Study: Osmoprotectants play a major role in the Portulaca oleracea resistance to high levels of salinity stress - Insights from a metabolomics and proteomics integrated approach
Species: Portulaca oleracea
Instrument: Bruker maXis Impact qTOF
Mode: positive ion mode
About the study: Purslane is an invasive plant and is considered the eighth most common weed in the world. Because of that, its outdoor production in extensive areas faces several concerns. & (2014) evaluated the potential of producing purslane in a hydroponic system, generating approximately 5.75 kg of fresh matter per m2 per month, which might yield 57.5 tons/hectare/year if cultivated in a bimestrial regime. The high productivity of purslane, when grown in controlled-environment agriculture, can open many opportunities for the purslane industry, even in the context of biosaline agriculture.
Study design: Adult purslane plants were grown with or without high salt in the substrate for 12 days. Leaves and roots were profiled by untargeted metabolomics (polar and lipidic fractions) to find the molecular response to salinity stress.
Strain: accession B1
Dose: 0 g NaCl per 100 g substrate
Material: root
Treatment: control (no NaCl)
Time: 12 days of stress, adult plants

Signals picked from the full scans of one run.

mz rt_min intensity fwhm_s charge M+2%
722.5 16.13 2.1e3 42 - -
387.1 16.13 1.3e3 2 - -
612.5 16.14 1.8e3 4 - -
383.3 16.14 1.4e3 7 - -
590.4 16.14 1.2e3 2 - -
371.3 16.15 1.9e3 5 - -
393.3 16.15 2.0e3 2 - -
190.9 16.15 1.1e3 3 - -
385.3 16.17 2.1e3 8 - -
752.0 16.17 1.2e3 4 - -
568.5 16.18 1.6e3 6 - -
91.0 16.18 1.5e3 2 - -
387.1 16.18 1.2e3 1 - -
393.3 16.18 1.9e3 2 - -
494.6 16.18 1.8e3 33 - -
754.5 16.19 1.5e3 8 - -
81.0 16.19 1.4e3 11 - -
363.3 16.19 1.2e3 3 - -
594.9 16.19 1.2e3 4 - -
250.2 16.21 2.2e3 65 - -
393.3 16.21 1.9e3 2 - -
89.0 16.22 1.8e3 5 - -
485.4 16.22 1.6e3 4 - -
452.4 16.22 1.2e3 2 - -
98.5 16.24 1.5e3 10 - -
109.5 16.24 1.4e3 4 - -
457.3 16.24 1.4e3 4 - -
483.4 16.24 1.3e3 2 - -
697.0 16.24 1.2e3 2 - -
289.1 16.25 1.2e3 4 - -
393.3 16.25 2.2e3 3 - -
408.3 16.25 1.7e3 3 - -
441.4 16.26 2.1e3 7 - -
224.1 16.26 1.6e3 26 - -
142.0 16.26 1.4e3 3 - -
694.0 16.26 1.9e3 19 - -
91.0 16.26 1.7e3 3 - -
394.3 16.26 1.6e3 3 - -
106.0 16.26 1.5e3 4 - -
591.4 16.26 1.4e3 6 - -
